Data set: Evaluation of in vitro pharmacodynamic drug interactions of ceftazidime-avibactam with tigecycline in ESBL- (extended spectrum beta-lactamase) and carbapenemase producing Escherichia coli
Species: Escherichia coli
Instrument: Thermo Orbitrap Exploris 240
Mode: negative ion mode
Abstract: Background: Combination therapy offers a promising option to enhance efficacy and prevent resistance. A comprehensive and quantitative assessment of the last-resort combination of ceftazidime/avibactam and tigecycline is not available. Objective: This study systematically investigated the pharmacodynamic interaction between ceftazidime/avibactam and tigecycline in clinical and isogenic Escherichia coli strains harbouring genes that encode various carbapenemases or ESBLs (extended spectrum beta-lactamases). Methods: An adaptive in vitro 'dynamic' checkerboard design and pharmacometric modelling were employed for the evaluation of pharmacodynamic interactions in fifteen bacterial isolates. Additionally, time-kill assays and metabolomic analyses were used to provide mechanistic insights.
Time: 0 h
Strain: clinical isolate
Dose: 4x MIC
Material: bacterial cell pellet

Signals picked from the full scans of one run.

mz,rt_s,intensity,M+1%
250.9817,478,1.8e5,-
142.0511,478,1.8e5,-
98.0248,478,1.6e5,-
220.9711,478,1.6e5,-
209.9344,478,1.4e5,20
288.9090,478,1.3e5,-
311.9122,478,1.2e5,-
173.0044,478,1.0e5,-
215.0330,478,8.2e4,-
60.0172,479,1.7e6,1
89.0245,479,1.4e6,-
208.9347,479,1.2e6,-
210.9318,479,4.8e5,-
166.8365,479,3.6e5,-
286.9121,479,2.4e5,-
159.8454,479,2.1e5,-
300.9681,479,1.3e5,-
336.8987,479,1.1e5,-
165.8375,479,2.1e6,-
162.8426,479,1.6e6,-
164.8397,479,1.4e6,-
159.9056,479,1.1e6,8
134.8949,479,1.0e6,-
167.8346,479,7.0e5,-
75.0088,479,6.2e5,-
166.8351,479,4.4e5,-
176.9812,479,2.4e5,13
179.9558,479,2.0e5,-
161.8425,479,1.9e5,-
147.0679,479,1.4e5,-
197.8081,480,1.5e6,3
174.8291,480,1.3e6,-
195.8110,480,1.2e6,4
174.8273,480,5.0e5,-
186.9249,480,4.8e5,-
73.0295,480,4.7e5,-
132.9465,480,4.3e5,-
176.8263,480,4.3e5,-
136.8918,480,3.9e5,-
194.9060,480,3.4e5,-
134.8650,480,3.2e5,-
192.9587,480,1.9e5,-
158.8469,480,1.9e5,-
267.2331,480,1.8e5,-
201.8022,480,1.7e5,-
221.8425,480,1.5e5,-
135.8949,480,1.3e5,-
119.9472,480,1.3e5,-
175.8285,480,1.3e5,-
169.8339,480,1.2e5,-
316.7230,480,1.1e5,-
184.8317,480,1.1e5,-
318.7202,480,8.9e4,-
191.8584,480,8.4e4,-
257.8193,480,2.0e6,-
255.8222,480,1.9e6,-
108.9021,480,1.5e6,-
134.8948,480,1.1e6,-
110.8991,480,1.1e6,-
259.8163,480,7.3e5,-
132.8680,480,7.0e5,-
153.8688,480,3.1e5,-
269.2123,480,2.6e5,20
219.8455,480,2.4e5,-
332.6970,480,2.2e5,-
155.0019,480,2.1e5,-
334.6943,480,2.1e5,-
136.8634,480,2.0e5,-
134.8662,480,1.9e5,-
119.0730,480,1.9e5,-
112.8962,480,1.7e5,-
206.9746,480,1.7e5,-
129.0559,480,1.7e5,-
258.7643,480,1.6e5,-
297.2436,480,1.5e5,25
263.8895,480,1.4e5,-
330.6999,480,1.3e5,-
253.8269,480,1.2e5,-
256.8220,480,1.2e5,-
115.0402,480,1.1e5,-
123.9022,480,1.1e5,-
256.7672,480,1.1e5,-
105.9895,480,1.1e5,-
482.5594,480,1.0e5,-
261.8133,480,9.8e4,-
260.7614,480,9.3e4,-
146.9661,480,9.0e4,-
194.9558,480,8.3e4,-
85.9996,480,8.0e4,-
365.8957,480,8.0e4,-
281.2487,481,3.2e5,25
283.2644,481,1.7e5,25
118.9696,481,1.0e5,-
135.9210,481,8.9e4,-
89.0245,482,1.5e6,3
83.0251,482,9.7e5,3
119.0171,482,4.0e5,-
179.0383,482,2.8e5,-
87.0088,482,2.6e5,-
352.2134,482,2.1e5,-
101.0245,482,1.9e5,-
102.0561,482,1.7e5,-
196.9945,482,1.3e5,-
94.9655,482,1.2e5,-
106.0411,482,9.7e4,-
221.1548,482,8.9e4,-
110.8991,482,7.1e5,-
121.0886,482,2.6e5,-
90.0189,482,1.1e5,-
312.9267,482,8.7e4,-
380.7863,482,8.3e4,-
156.9864,483,3.6e5,-
402.8335,483,2.4e5,-
404.8309,483,2.0e5,-
304.8560,483,1.8e5,-
306.8534,483,1.6e5,-
500.8100,483,1.4e5,-
130.0875,483,1.1e5,-
116.0718,483,8.3e4,-
158.9950,484,4.6e5,10
157.0166,484,2.2e5,-
253.2174,484,2.2e5,-
118.9309,484,1.9e5,-
600.7841,484,1.4e5,-
598.7867,484,1.4e5,-
314.8849,484,1.3e5,-
314.9802,484,1.3e5,-
156.9835,484,1.2e5,-
136.9417,484,1.1e5,-
698.7607,484,8.7e4,-
412.8624,484,1.6e5,-
502.8074,484,1.4e5,-
256.2364,484,1.3e5,-
414.8599,484,9.5e4,-
696.7633,484,8.2e4,-
328.9006,485,1.6e6,5
426.8778,485,1.5e6,11
524.8544,485,8.4e5,12
622.8311,485,5.1e5,-
528.8496,485,1.4e5,-
650.8721,485,1.3e5,-
730.8365,485,1.2e5,22
410.9038,485,1.1e5,-
728.8784,485,8.5e4,-
121.0296,485,8.4e4,-
338.9295,485,1.0e6,10
436.9066,485,9.0e5,15
632.8598,485,2.8e5,17
230.9234,485,2.8e5,-
454.9178,485,2.1e5,-
356.9416,485,2.0e5,-
552.8946,485,1.7e5,-
430.8728,485,1.5e5,-
412.9575,485,1.4e5,-
232.9207,485,1.3e5,-
332.8962,485,1.3e5,-
818.7848,485,1.2e5,-
510.8388,485,1.1e5,-
820.7827,485,9.8e4,-
61.9884,486,1.6e6,-
646.8754,486,1.4e6,17
434.9483,486,5.1e5,-
534.8832,486,4.6e5,17
744.8523,486,4.3e5,22
624.8285,486,3.2e5,14
720.8076,486,2.2e5,23
396.9800,486,1.8e5,-
842.8291,486,1.5e5,22
436.9462,486,1.3e5,-
608.8155,486,1.0e5,-
453.8967,486,9.0e4,-
828.8133,486,8.4e4,-
316.8824,486,8.2e4,-
240.9523,487,2.9e5,-
299.0025,487,2.5e5,14
159.9654,487,1.9e5,-
630.9017,487,1.6e5,-
534.9229,487,8.1e4,-
137.1047,487,3.5e5,-
532.9249,487,2.6e5,-
494.9567,487,1.6e5,-
61.0181,488,1.9e6,-
156.9872,488,4.4e5,-
156.9651,488,2.6e5,-
420.9329,488,9.0e4,-
336.9712,489,4.7e5,-
156.9874,489,3.1e5,-
238.9940,489,2.4e5,-
154.0578,489,1.7e5,-
510.9341,489,9.8e4,-
322.9555,489,8.1e4,-
212.1154,491,9.1e4,-
61.0182,491,1.9e6,-
235.9738,491,2.4e5,-
240.9698,491,1.1e5,-
171.1028,491,1.0e5,-
179.0383,492,1.8e5,-
313.1827,492,1.0e5,-
221.0308,492,5.1e5,6
352.2134,492,1.3e5,21
147.0679,492,8.3e4,-
234.9759,493,1.4e5,-
61.9884,494,1.6e6,-
201.0256,495,1.3e6,-
255.2331,495,6.7e5,-
134.0474,495,1.1e5,-
179.0383,495,1.1e5,13
73.0296,497,3.2e5,-
105.9895,497,8.1e4,-
196.9945,499,8.6e4,-
94.9655,499,8.5e4,-
89.0245,499,1.0e6,-
73.0295,500,2.9e5,-
143.9916,500,1.1e5,-
121.0886,501,1.9e5,-
61.0182,502,1.8e6,-
162.9401,502,4.3e5,-
136.8634,502,9.9e4,-
61.0181,503,1.8e6,-
73.0296,503,3.0e5,-
180.9237,504,9.3e4,-
203.0232,504,1.7e5,-
217.0031,506,1.0e6,-
61.0181,506,1.8e6,-
215.0330,506,8.9e4,-
123.9022,507,1.5e5,-
202.0264,507,1.4e5,-
61.0182,507,1.8e6,-
132.8680,507,3.8e5,-
201.0257,509,1.3e6,-
75.0088,509,2.4e5,-
136.8634,509,9.6e4,-
217.0032,509,1.1e6,-
250.9817,510,1.1e5,-
179.0383,511,8.1e4,-
61.0182,512,1.8e6,-
158.9393,514,1.4e5,-
73.0296,514,3.0e5,-
137.1047,514,2.8e5,-
134.8948,514,2.4e5,-
85.9997,514,9.5e4,-
61.0181,516,1.8e6,-
176.8263,516,8.1e4,-
61.0181,517,1.7e6,-
83.0251,518,4.6e5,-
136.8634,518,1.2e5,-
75.0088,519,2.4e5,-
73.0296,519,3.1e5,-
132.8680,520,4.8e5,-
155.0019,520,2.5e5,-
134.8663,520,1.4e5,-
134.8948,520,6.6e5,-
172.8322,520,1.8e5,-
179.0383,520,9.0e4,-
168.8364,521,9.6e5,-
172.8304,521,7.2e5,10
136.8918,521,2.3e5,-
134.8651,521,2.3e5,-
176.8263,521,1.1e5,-
170.8334,522,1.5e6,-
116.9287,522,1.2e5,-
134.8948,522,6.7e5,-
155.0019,522,2.5e5,-
159.0777,522,1.7e5,6
119.9471,522,1.7e5,-
208.9348,522,1.5e5,-
194.9060,522,1.1e5,-
89.0245,524,7.0e5,-
83.0251,524,5.9e5,-
158.9393,524,2.8e5,-
265.0750,525,1.2e6,-
320.9972,525,5.2e5,-
221.0308,525,4.9e5,-
85.0295,525,1.1e5,-
403.0006,525,1.0e6,-
485.0033,525,9.8e5,-
567.0060,525,8.6e5,-
143.9916,525,8.3e5,-
119.0171,525,4.3e5,-
731.0118,525,2.9e5,-
179.0383,525,2.9e5,-
118.9697,526,1.4e6,-
447.0352,526,6.0e5,-
649.0089,526,5.3e5,-
276.9918,526,1.7e5,-
209.0045,527,2.1e6,-
280.9787,527,2.0e6,-
526.9881,527,1.9e6,22
140.9939,527,1.8e6,-
141.0405,527,1.1e6,-
608.9910,527,1.0e6,-
364.9794,527,9.9e5,-
141.0112,527,7.4e5,-
620.0227,527,6.8e5,-
282.9756,527,6.7e5,-
198.9756,527,5.0e5,-
76.2563,527,3.7e5,-
348.9668,527,2.1e5,-
790.0333,527,7.6e5,48
690.9933,527,7.1e5,-
702.0255,527,5.6e5,-
365.0322,527,3.9e5,-
692.9903,527,2.9e5,-
430.9695,527,2.2e5,-
141.0393,528,2.0e6,-
831.0349,528,1.2e6,-
783.0252,528,1.2e6,27
141.0120,528,1.1e6,-
472.0373,528,6.0e5,-
633.0006,528,4.4e5,-
308.0310,528,3.8e5,-
551.2081,528,3.1e5,-
797.5428,529,1.5e6,-
305.0109,529,1.2e6,-
225.0243,529,8.2e5,-
61.2260,529,7.0e5,-
304.9520,529,6.5e5,-
551.0044,529,6.4e5,-
867.0197,529,5.2e5,-
96.7575,529,4.5e5,-
749.0313,529,3.8e5,-
117.2584,529,3.7e5,-
143.0234,529,3.1e5,-
610.9878,529,3.0e5,-
82.0032,529,2.1e5,-
656.9956,529,2.0e5,-
879.5455,529,1.4e6,92
440.9985,529,3.2e5,-
523.0007,529,2.7e5,-
70.3380,530,1.7e6,-
76.2564,530,4.5e5,-
88.5611,530,2.7e5,-
838.5442,531,1.9e6,-
756.0394,531,1.7e6,67
538.0204,531,9.4e5,-
457.0186,531,3.0e5,-
826.0185,531,2.8e5,-
79.4495,531,8.4e5,-
872.0360,531,7.7e5,66
223.0136,531,5.0e5,-
96.7574,531,4.9e5,-
283.0287,531,4.4e5,-
358.9954,531,4.0e5,-
469.0120,532,9.8e5,-
831.5365,532,4.4e5,-
468.8934,532,4.3e5,-
881.0486,532,3.4e5,-
70.4494,532,1.7e5,-
387.0432,532,1.8e6,-
305.0346,532,1.3e6,-
469.0513,532,1.0e6,-
387.1297,532,7.2e5,-
551.0602,532,6.6e5,-
223.0272,532,4.5e5,-
469.1653,532,4.1e5,-
539.0213,532,3.0e5,-
137.7592,532,2.3e5,-
305.0950,533,7.5e5,-
554.0399,533,6.9e5,-
141.0399,534,1.9e6,-
865.0281,534,5.1e5,-
469.0012,534,4.4e5,-
96.7576,534,4.4e5,-
469.1704,534,4.0e5,-
636.0427,534,4.5e5,-
731.0117,535,3.2e5,-
386.9252,536,6.0e5,-
222.9754,536,3.2e5,-
127.9966,536,2.1e5,-
866.0313,536,2.0e5,-
137.7594,536,1.9e5,-
523.0008,536,1.7e5,-
387.0478,537,5.2e5,-
809.0222,537,4.8e5,-
469.0577,537,3.1e5,-
656.9962,537,2.4e5,-
141.0401,538,1.8e6,-
305.0132,538,1.3e6,-
305.0353,538,1.1e6,-
305.0972,538,5.2e5,-
387.1331,538,5.0e5,-
305.0395,538,4.4e5,-
502.0631,539,9.8e5,-
338.0570,539,8.4e5,-
427.0189,539,3.8e5,-
158.9393,539,3.2e5,-
223.0665,539,2.7e5,-
621.0245,539,2.0e5,-
174.0507,539,1.9e6,-
420.0604,539,1.0e6,-
416.0532,539,5.0e5,-
666.0688,539,4.4e5,-
748.0713,539,3.7e5,-
662.0619,539,2.1e5,-
141.0389,540,1.2e6,-
334.0498,540,4.4e5,-
867.0194,540,2.0e5,-
141.0623,540,1.6e5,-
276.9920,540,1.4e5,-
170.0437,540,9.7e5,-
